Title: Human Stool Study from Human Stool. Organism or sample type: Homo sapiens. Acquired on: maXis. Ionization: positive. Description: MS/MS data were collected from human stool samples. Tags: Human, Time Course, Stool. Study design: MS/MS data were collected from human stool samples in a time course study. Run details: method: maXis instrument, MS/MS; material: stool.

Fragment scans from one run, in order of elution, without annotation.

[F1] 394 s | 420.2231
#Product m/z	Rel. Int.
95.0843	18
107.0840	16
108.0769	18
124.0380	15
145.0991	24
156.0810	15
161.1256	13
203.0908	14
215.1713	14
236.1259	14
244.0916	48
245.1023	14
250.1807	13
289.1259	57
294.1297	30
295.1393	100
296.1390	22
296.1803	16
306.1204	16
357.0461	18
384.0535	20
402.0949	13

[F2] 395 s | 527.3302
#Product m/z	Rel. Int.
109.0995	12
145.0993	10
157.1039	10
159.1152	13
168.1003	11
179.0646	15
180.1006	14
182.1125	11
199.1463	9
227.1019	10
227.1756	13
239.1743	10
266.1373	10
390.1572	10
427.2601	12
455.2961	22
473.3057	20
474.3115	12
489.2903	13
490.3222	11
509.3276	12
527.3293	100

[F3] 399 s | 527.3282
#Product m/z	Rel. Int.
126.0908	16
133.0638	16
139.0745	15
149.0980	25
161.1363	17
166.0832	23
173.1326	27
180.0970	18
184.0737	19
187.1510	16
199.1443	17
255.2047	17
256.1566	15
257.1522	17
290.1353	19
295.1273	15
327.1223	15
355.2762	15
401.1498	18
472.3007	15
524.2666	16
527.3282	100

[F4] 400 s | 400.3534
#Product m/z	Rel. Int.
98.0967	6
98.1133	2
131.0813	3
135.1134	4
161.9206	3
162.0918	3
163.1107	3
166.0851	2
168.1006	4
180.1008	10
189.1196	2
207.1420	3
232.1003	2
299.2493	2
325.1747	2
325.2105	3
328.0666	4
334.6955	2
357.0956	4
388.2205	3
398.3362	78
400.3526	100

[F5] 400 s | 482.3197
#Product m/z	Rel. Int.
104.1046	36
109.0956	11
124.9967	19
135.0793	13
167.1037	10
180.1011	14
184.0725	100
185.0734	12
189.0800	16
255.1067	9
258.1350	37
259.1362	16
268.1234	10
270.1379	23
271.1405	10
271.1455	13
272.1570	13
297.1473	10
314.1598	14
393.1576	10
404.1871	12
479.3085	12

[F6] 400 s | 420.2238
#Product m/z	Rel. Int.
133.0650	18
143.0810	14
145.1041	31
148.0707	12
149.0942	16
159.1134	13
163.1066	11
167.1063	11
180.0994	16
185.0631	16
198.1128	12
227.0766	12
236.1241	11
239.1085	12
252.1200	14
254.0739	15
255.1396	12
294.1345	20
295.1387	100
296.1435	14
418.2481	14
418.3050	14

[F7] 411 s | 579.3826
#Product m/z	Rel. Int.
109.0643	3
115.0725	6
127.0358	4
145.0456	4
145.1004	3
147.1160	7
159.1153	4
161.1306	22
162.1373	3
163.1083	5
167.1041	4
255.2062	24
256.2093	13
273.2178	100
274.2211	25
275.2231	6
285.2522	6
292.1370	4
399.3177	3
417.3313	13
418.3352	7
579.3774	8

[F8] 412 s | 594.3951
#Product m/z	Rel. Int.
107.0837	14
123.1152	16
126.0886	13
135.1174	20
144.0992	33
149.0593	17
168.0984	15
180.1000	59
246.1219	21
288.1432	16
303.1653	27
304.1372	32
305.1766	16
306.1511	80
307.1543	22
344.1728	15
345.1753	34
346.1798	14
470.2581	100
471.2633	29
472.2814	12
594.3932	99

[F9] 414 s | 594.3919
#Product m/z	Rel. Int.
95.0823	16
109.0976	17
126.0897	21
132.0911	16
135.1160	16
143.0680	15
144.0980	15
168.1007	14
180.0992	100
288.1395	17
289.2132	14
303.1708	24
304.1371	38
306.1507	90
307.1556	18
344.1698	16
345.1758	82
346.1736	21
470.2569	84
471.2604	40
472.2600	15
594.3955	84

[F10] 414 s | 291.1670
#Product m/z	Rel. Int.
93.0696	13
105.0675	13
106.0714	14
109.0638	16
119.1340	11
123.0448	12
130.0430	13
136.9880	13
137.0585	100
151.1047	30
153.0190	14
155.0755	12
157.1009	12
160.0668	12
166.0836	17
170.0581	12
172.9534	14
176.0439	12
181.0986	14
219.0228	13
228.0270	12
246.1178	13

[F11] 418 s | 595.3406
#Product m/z	Rel. Int.
120.0852	13
134.0942	15
168.1008	16
173.1285	14
178.0831	14
180.0990	100
181.1011	15
273.2130	13
289.1451	16
292.1353	23
303.1633	27
306.1484	28
343.1534	15
345.1744	34
346.1814	14
377.0907	13
398.1504	13
470.2582	77
581.2659	13
592.4705	14
593.3399	15
595.3428	44

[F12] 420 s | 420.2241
#Product m/z	Rel. Int.
105.0709	5
108.0786	6
126.0880	7
130.0632	100
131.0653	17
159.1115	4
161.1300	6
166.0840	21
167.0847	5
168.0993	33
180.0993	33
185.1109	6
255.1443	7
258.0262	13
264.1548	7
286.0246	17
287.0248	5
293.1806	12
295.1398	90
296.1424	18
297.1524	5
385.3044	6
